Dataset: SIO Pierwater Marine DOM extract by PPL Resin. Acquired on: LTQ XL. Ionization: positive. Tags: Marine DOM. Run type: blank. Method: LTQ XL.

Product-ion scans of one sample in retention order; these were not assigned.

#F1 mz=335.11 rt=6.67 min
303.208: 100, 291.095: 81, 277.043: 50, 317.296: 46, 275.223: 20, 207.120: 20, 299.244: 18, 247.284: 13, 261.195: 8, 297.157: 6, 318.209: 5, 292.289: 5, 305.296: 4, 250.291: 4, 263.232: 4, 233.077: 4, 195.115: 4, 255.135: 3, 289.346: 3, 259.141: 3, 153.148: 3

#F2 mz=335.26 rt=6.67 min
303.287: 100, 290.989: 77, 277.065: 45, 317.309: 30, 207.169: 15, 275.318: 15, 299.308: 12, 247.236: 9, 261.270: 6, 263.250: 5, 221.171: 5, 233.109: 5, 305.067: 5, 318.261: 4, 285.014: 4, 237.181: 4, 304.360: 3, 293.230: 3, 273.288: 3, 255.179: 3

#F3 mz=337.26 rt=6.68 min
305.214: 100, 319.307: 45, 293.035: 34, 279.166: 26, 277.244: 22, 301.100: 16, 209.090: 15, 263.135: 14, 249.086: 14, 275.113: 12, 291.219: 9, 320.337: 9, 265.009: 7, 307.300: 6, 236.974: 5, 287.268: 5, 261.239: 4, 233.207: 4, 235.132: 4, 253.231: 4, 239.200: 4, 223.278: 3, 282.217: 3, 225.100: 3, 127.079: 3, 306.246: 3

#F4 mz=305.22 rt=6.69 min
287.201: 100, 273.208: 78, 236.963: 45, 261.050: 36, 245.118: 22, 212.215: 18, 247.179: 17, 269.172: 17, 231.180: 15, 217.116: 11, 267.020: 9, 249.232: 8, 125.125: 8, 275.066: 7, 262.150: 6, 201.200: 6, 213.159: 6, 229.190: 5, 243.009: 5, 183.181: 5, 203.173: 5, 193.026: 4, 207.096: 4, 277.222: 4, 218.995: 3, 123.042: 3, 91.103: 3

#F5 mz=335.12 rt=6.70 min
291.056: 100, 303.231: 99, 276.924: 54, 317.186: 37, 299.170: 17, 207.171: 14, 261.180: 12, 275.255: 11, 289.093: 7, 263.062: 6, 247.219: 6, 316.153: 5, 273.256: 5, 306.829: 5, 221.215: 4, 233.135: 4, 279.265: 4, 305.259: 3, 297.149: 3

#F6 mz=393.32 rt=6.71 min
361.239: 100, 349.043: 76, 375.292: 55, 335.146: 48, 333.184: 20, 265.187: 20, 357.119: 17, 319.359: 14, 376.264: 13, 363.396: 12, 331.180: 11, 347.323: 10, 305.211: 9, 355.221: 7, 334.226: 7, 278.983: 6, 261.203: 6, 329.157: 5, 350.389: 5, 317.226: 5, 289.319: 4, 325.179: 4, 313.372: 3, 377.264: 3, 294.272: 3

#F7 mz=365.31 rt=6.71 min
203.104: 100, 333.321: 76, 347.290: 72, 185.103: 61, 262.312: 44, 237.040: 37, 305.233: 31, 321.212: 24, 348.277: 15, 291.268: 12, 329.164: 12, 334.264: 11, 293.133: 9, 303.206: 9, 327.359: 7, 335.166: 7, 235.047: 7, 277.192: 7, 289.234: 6, 251.062: 6, 355.842: 5, 232.991: 5, 247.262: 5, 323.320: 5, 183.043: 4, 195.030: 4, 263.271: 3, 337.252: 3

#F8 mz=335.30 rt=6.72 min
303.203: 100, 291.067: 90, 277.011: 54, 317.262: 40, 299.265: 22, 207.079: 21, 275.159: 19, 307.288: 18, 304.172: 13, 247.147: 11, 261.230: 8, 235.173: 8, 273.174: 7, 318.220: 7, 263.221: 6, 249.198: 5, 276.139: 4, 233.191: 4, 279.076: 4, 245.137: 3, 305.235: 3, 300.185: 3, 257.282: 3, 223.186: 3

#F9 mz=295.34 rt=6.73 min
263.046: 100, 277.210: 62, 237.129: 51, 235.138: 39, 207.068: 22, 193.133: 20, 264.225: 18, 251.099: 17, 259.203: 15, 221.056: 12, 278.257: 12, 165.084: 7, 223.185: 6, 150.849: 6, 257.140: 4, 267.036: 4, 209.129: 4, 285.791: 4, 197.131: 4, 260.083: 4, 203.157: 3, 252.298: 3, 191.040: 3, 227.145: 3

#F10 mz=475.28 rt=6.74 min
457.282: 100, 443.298: 58, 431.192: 48, 347.359: 34, 362.384: 22, 415.205: 22, 458.491: 16, 387.188: 10, 439.320: 8, 363.369: 8, 466.300: 7, 413.388: 7, 444.260: 6, 437.331: 6, 401.328: 6, 249.287: 5, 432.371: 5, 371.337: 5, 445.337: 5, 346.755: 5, 416.472: 5, 417.375: 5, 361.353: 5, 277.077: 4, 331.323: 4, 412.725: 4, 377.324: 4, 398.794: 4, 357.175: 3, 403.310: 3, 429.515: 3, 399.401: 3

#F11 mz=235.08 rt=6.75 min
203.187: 100, 217.201: 81, 175.080: 67, 176.979: 46, 190.879: 41, 80.973: 25, 219.949: 21, 199.133: 11, 176.075: 9, 147.004: 7, 193.007: 7, 205.100: 6, 201.998: 6, 71.063: 6, 163.040: 5, 164.131: 5, 82.926: 5, 192.089: 5, 88.920: 5, 108.076: 3, 215.186: 3

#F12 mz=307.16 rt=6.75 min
263.140: 100, 275.297: 59, 289.226: 53, 247.175: 50, 249.195: 34, 219.197: 28, 277.185: 27, 233.082: 24, 271.088: 23, 279.119: 14, 231.084: 12, 239.030: 11, 234.127: 10, 205.196: 10, 269.241: 9, 245.012: 9, 122.966: 7, 179.167: 7, 215.247: 6, 193.199: 5, 257.144: 5, 185.099: 5, 235.106: 5, 209.103: 5, 292.824: 5, 278.257: 4, 165.088: 4, 155.065: 4, 290.110: 4, 222.761: 3, 221.224: 3, 284.980: 3, 259.170: 3, 175.087: 3, 261.158: 3

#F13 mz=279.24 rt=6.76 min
247.229: 100, 261.140: 87, 235.111: 55, 219.075: 27, 249.196: 14, 191.208: 13, 221.199: 13, 223.189: 10, 167.184: 10, 251.105: 9, 149.106: 9, 262.185: 8, 233.258: 8, 243.154: 7, 236.059: 6, 139.016: 5, 207.153: 4, 217.274: 4, 125.042: 4, 180.041: 4, 204.998: 4, 229.111: 4, 204.025: 3

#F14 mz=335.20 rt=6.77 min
303.252: 100, 290.996: 91, 276.955: 60, 317.230: 25, 207.155: 17, 299.176: 14, 275.270: 11, 208.194: 4, 209.194: 3, 307.295: 3, 204.057: 3, 305.169: 3

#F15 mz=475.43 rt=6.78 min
457.324: 100, 443.241: 92, 431.251: 58, 347.392: 36, 458.362: 35, 413.323: 26, 444.306: 25, 362.326: 23, 415.275: 23, 432.403: 20, 399.195: 19, 401.309: 17, 417.243: 16, 439.305: 13, 363.395: 8, 357.263: 7, 445.354: 7, 387.291: 7, 447.328: 7, 466.910: 7, 416.510: 6, 414.286: 6, 373.394: 6, 438.349: 5, 425.290: 5, 261.119: 5, 249.279: 5, 371.273: 5, 436.072: 5, 365.370: 5, 440.140: 5, 459.194: 5, 402.283: 4, 437.199: 4, 251.122: 4, 329.302: 4

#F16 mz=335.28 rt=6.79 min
291.024: 100, 303.281: 94, 277.067: 53, 207.086: 25, 317.192: 23, 275.190: 19, 299.282: 17, 259.180: 10, 305.281: 8, 261.096: 7, 297.226: 6, 195.149: 4, 237.042: 4, 229.285: 4, 263.155: 4, 181.170: 4, 249.222: 3, 292.348: 3, 273.090: 3

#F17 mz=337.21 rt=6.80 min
305.154: 100, 319.268: 48, 293.082: 29, 279.100: 23, 277.212: 22, 249.202: 15, 301.307: 13, 263.215: 13, 208.988: 12, 309.043: 9, 223.179: 9, 261.238: 7, 320.287: 6, 235.226: 5, 225.230: 5, 237.051: 4, 221.018: 4, 265.195: 4, 267.304: 4, 251.130: 4, 287.352: 3, 191.189: 3

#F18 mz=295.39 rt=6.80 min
263.164: 100, 277.153: 46, 235.114: 45, 237.070: 41, 251.296: 21, 221.238: 20, 264.231: 14, 259.154: 14, 207.105: 11, 278.222: 8, 249.276: 8, 265.069: 8, 236.111: 7, 205.163: 7, 167.138: 6, 223.205: 6, 233.149: 6, 267.151: 5, 245.129: 5, 238.132: 5, 227.248: 5, 182.861: 4, 257.173: 4, 203.250: 4, 191.181: 4, 193.185: 3, 180.135: 3, 231.213: 3

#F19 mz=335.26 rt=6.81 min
291.039: 100, 303.209: 89, 276.988: 72, 317.252: 52, 207.039: 24, 275.084: 21, 299.242: 18, 247.284: 9, 285.047: 6, 273.229: 6, 258.155: 5, 261.272: 5, 305.326: 5, 275.813: 5, 279.212: 5, 319.330: 4, 223.222: 4, 300.357: 4, 271.235: 3, 256.236: 3, 187.169: 3, 304.190: 3, 307.256: 3

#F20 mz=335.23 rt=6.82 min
290.986: 100, 303.202: 90, 277.109: 78, 317.180: 39, 207.163: 28, 299.155: 19, 275.210: 16, 273.318: 9, 247.159: 7, 261.201: 7, 285.201: 6, 233.175: 5, 263.237: 5, 223.058: 5, 279.179: 5, 318.191: 5, 307.380: 5, 235.153: 4, 289.070: 4, 305.324: 4, 291.785: 3, 219.195: 3

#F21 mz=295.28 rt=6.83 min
263.189: 100, 277.189: 58, 237.205: 48, 235.069: 34, 207.124: 25, 251.170: 23, 220.983: 17, 249.228: 14, 167.128: 13, 193.155: 11, 278.152: 9, 265.179: 8, 233.108: 8, 191.205: 7, 253.130: 7, 209.138: 7, 111.037: 6, 239.271: 6, 234.114: 6, 259.101: 5, 222.185: 5, 195.122: 4, 179.130: 4, 203.236: 4, 219.085: 4, 164.980: 3, 205.225: 3, 223.120: 3, 197.194: 3

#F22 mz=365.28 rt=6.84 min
203.112: 100, 347.171: 88, 333.183: 85, 185.114: 69, 262.177: 49, 305.223: 43, 321.112: 39, 291.353: 27, 237.193: 23, 329.193: 17, 263.202: 8, 348.215: 8, 293.189: 8, 334.293: 8, 277.227: 7, 247.226: 5, 209.199: 5, 267.211: 5, 243.187: 5, 335.189: 5, 234.142: 5, 251.189: 5, 309.174: 4, 289.263: 4, 279.113: 4, 315.260: 4, 311.252: 4, 356.002: 3

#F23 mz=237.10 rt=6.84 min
205.103: 100, 219.167: 47, 193.078: 40, 179.105: 34, 201.153: 16, 177.006: 15, 195.160: 13, 163.197: 9, 80.914: 7, 135.119: 6, 132.948: 6, 83.069: 6, 186.952: 4, 208.219: 4, 167.186: 4, 147.076: 4, 112.941: 4, 175.215: 3, 209.067: 3, 222.022: 3

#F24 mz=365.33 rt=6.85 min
333.189: 100, 203.134: 91, 347.331: 75, 185.105: 75, 321.255: 43, 305.200: 42, 262.245: 42, 237.198: 33, 265.141: 12, 334.259: 10, 263.264: 10, 303.312: 9, 291.301: 9, 329.269: 9, 348.289: 8, 330.327: 6, 247.206: 6, 335.247: 6, 337.246: 6, 304.120: 6, 261.244: 5, 235.252: 5, 293.242: 5, 245.207: 5, 289.268: 4, 327.237: 4, 277.180: 4, 322.377: 4, 223.122: 3, 350.201: 3, 301.230: 3, 278.119: 3, 233.091: 3, 292.189: 3, 243.178: 3, 251.242: 3

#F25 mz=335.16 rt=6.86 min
291.086: 100, 303.267: 87, 277.069: 85, 317.314: 33, 275.108: 21, 299.205: 16, 207.223: 13, 261.299: 10, 307.184: 10, 263.254: 8, 233.065: 8, 235.234: 7, 247.250: 6, 297.370: 6, 219.187: 5, 289.334: 5, 305.360: 4, 253.189: 4, 259.131: 4, 197.090: 3

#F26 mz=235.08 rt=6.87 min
203.092: 100, 191.081: 63, 217.150: 38, 175.076: 29, 192.232: 24, 80.973: 24, 216.240: 13, 207.227: 12, 179.098: 12, 147.109: 11, 176.965: 11, 226.794: 9, 218.098: 7, 125.147: 6, 138.066: 4, 205.144: 4, 163.129: 4, 221.172: 4, 152.847: 4, 214.964: 3

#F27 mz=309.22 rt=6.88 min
277.261: 100, 291.280: 18, 249.169: 17, 265.115: 11, 251.233: 9, 235.098: 8, 221.079: 6, 245.229: 5, 273.223: 4, 281.302: 4, 207.193: 3, 233.294: 3

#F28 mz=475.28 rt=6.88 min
457.343: 100, 443.270: 79, 431.293: 58, 347.245: 34, 362.292: 30, 439.243: 24, 458.463: 20, 413.408: 19, 444.149: 14, 415.282: 14, 399.202: 11, 445.449: 11, 459.399: 11, 437.244: 9, 417.063: 8, 381.006: 8, 411.216: 7, 401.293: 7, 371.343: 7, 344.350: 6, 289.175: 6, 387.316: 6, 329.322: 5, 355.175: 5, 385.190: 5, 363.428: 5, 447.191: 5, 383.220: 5, 426.432: 5, 249.281: 5, 331.404: 4, 359.349: 4, 373.344: 4, 397.348: 4, 233.095: 4, 416.155: 3

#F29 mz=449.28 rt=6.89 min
235.010: 100, 417.218: 87, 236.952: 86, 431.340: 46, 405.197: 42, 321.302: 28, 389.271: 15, 413.289: 12, 387.333: 12, 390.983: 12, 361.386: 9, 375.242: 9, 373.347: 9, 411.387: 8, 421.238: 8, 399.355: 8, 418.310: 7, 440.731: 6, 432.276: 6, 335.222: 5, 269.157: 5, 291.175: 4, 345.122: 4, 329.126: 4, 363.272: 4, 376.317: 4, 419.120: 4, 343.318: 3

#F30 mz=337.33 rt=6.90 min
305.136: 100, 319.191: 60, 301.277: 35, 277.212: 32, 293.121: 31, 279.018: 30, 307.215: 17, 306.197: 16, 263.181: 15, 249.117: 14, 320.254: 12, 309.196: 11, 223.203: 11, 235.161: 10, 209.176: 9, 219.994: 7, 275.181: 7, 193.076: 6, 261.141: 6, 237.072: 6, 278.194: 5, 221.204: 5, 299.238: 5, 197.034: 5, 253.137: 5, 219.124: 5, 300.096: 4, 233.211: 4, 251.209: 4, 295.187: 4, 225.164: 4, 287.062: 4, 257.141: 4, 259.204: 3, 216.975: 3, 283.334: 3

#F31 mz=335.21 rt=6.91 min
303.147: 100, 290.996: 99, 277.036: 60, 317.224: 48, 299.229: 15, 207.172: 14, 247.120: 14, 279.164: 11, 273.180: 9, 275.270: 9, 261.253: 9, 263.168: 9, 259.121: 8, 235.136: 6, 289.312: 5, 307.249: 5, 318.262: 5, 195.132: 4, 191.101: 4, 223.170: 4, 250.244: 3, 249.104: 3, 220.933: 3, 253.164: 3, 216.936: 3, 205.166: 3

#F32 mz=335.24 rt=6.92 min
291.048: 100, 276.995: 73, 303.271: 66, 317.340: 44, 207.238: 31, 275.172: 14, 247.203: 11, 299.361: 11, 307.171: 9, 261.251: 9, 279.204: 6, 259.209: 5, 221.116: 5, 209.188: 5, 237.173: 4, 318.264: 4, 304.243: 4, 263.200: 4, 292.321: 3, 260.249: 3, 222.270: 3, 297.287: 3, 235.120: 3, 205.006: 3

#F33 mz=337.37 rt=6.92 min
305.144: 100, 319.279: 46, 277.104: 41, 279.071: 32, 292.709: 27, 293.310: 22, 301.242: 22, 249.154: 15, 320.222: 14, 306.260: 12, 275.178: 11, 265.177: 10, 307.145: 9, 263.316: 8, 261.155: 7, 237.237: 7, 309.286: 7, 209.149: 7, 193.172: 7, 281.011: 5, 291.151: 5, 235.162: 4, 294.034: 4, 223.082: 3, 266.294: 3, 217.062: 3

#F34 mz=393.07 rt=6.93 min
361.285: 100, 349.211: 61, 375.255: 49, 360.207: 34, 333.313: 25, 331.346: 22, 335.006: 19, 290.303: 16, 265.182: 15, 374.277: 12, 357.290: 11, 305.111: 10, 291.252: 9, 319.151: 9, 355.265: 9, 261.109: 7, 365.345: 7, 347.237: 7, 317.124: 7, 277.224: 6, 356.427: 6, 237.162: 6, 289.329: 5, 318.139: 4, 313.170: 4, 328.220: 4, 149.020: 3, 209.155: 3

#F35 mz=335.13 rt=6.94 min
303.282: 100, 291.060: 85, 277.008: 77, 317.234: 36, 207.150: 24, 275.092: 20, 299.063: 16, 305.277: 8, 259.266: 7, 273.210: 7, 289.203: 6, 261.232: 5, 233.177: 5, 307.325: 5, 247.286: 5, 279.255: 5, 316.244: 5, 263.152: 4, 205.245: 4, 297.323: 4, 288.238: 4, 235.280: 3

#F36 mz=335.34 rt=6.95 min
303.206: 100, 290.988: 87, 276.891: 53, 317.327: 21, 275.244: 16, 318.320: 14, 299.245: 14, 207.139: 12, 247.124: 8, 259.169: 7, 233.240: 6, 249.239: 5, 261.306: 5, 223.155: 5, 193.058: 4, 235.261: 4, 239.225: 4, 217.039: 4, 304.271: 3, 279.105: 3, 237.202: 3, 307.250: 3

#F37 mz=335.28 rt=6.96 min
290.966: 100, 303.154: 99, 276.936: 45, 207.126: 32, 317.178: 31, 275.129: 24, 247.232: 19, 299.184: 18, 261.148: 10, 318.304: 8, 263.212: 8, 273.233: 8, 259.096: 7, 271.274: 6, 307.193: 5, 304.268: 4, 297.140: 4, 193.154: 4, 292.050: 3, 233.183: 3, 305.216: 3

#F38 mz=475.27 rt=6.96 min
457.335: 100, 443.281: 93, 431.346: 47, 347.235: 31, 362.370: 22, 458.363: 20, 439.298: 16, 413.415: 12, 387.298: 11, 401.067: 10, 444.417: 10, 415.166: 8, 429.405: 7, 399.265: 6, 417.085: 6, 373.227: 6, 363.356: 6, 333.222: 6, 465.720: 5, 432.505: 5, 416.347: 5, 345.282: 5, 286.943: 4, 447.372: 4, 339.201: 4, 426.425: 4, 403.367: 4, 344.374: 4, 231.293: 4, 263.109: 4, 412.305: 3, 401.797: 3, 261.136: 3, 317.319: 3, 357.356: 3, 372.445: 3

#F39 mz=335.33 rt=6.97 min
303.169: 100, 291.033: 76, 277.083: 37, 317.212: 33, 207.117: 29, 275.192: 14, 299.180: 14, 305.197: 8, 247.251: 7, 307.329: 7, 292.204: 7, 297.143: 6, 259.267: 6, 318.275: 6, 233.216: 5, 235.159: 4, 304.137: 3, 231.168: 3

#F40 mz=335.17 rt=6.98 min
291.034: 100, 303.201: 81, 276.973: 60, 317.324: 35, 207.125: 21, 275.194: 21, 299.176: 11, 273.068: 10, 305.177: 9, 261.156: 9, 247.182: 8, 259.239: 8, 318.288: 6, 316.661: 6, 233.164: 6, 231.220: 5, 263.087: 5, 279.103: 4, 224.045: 4, 271.097: 3
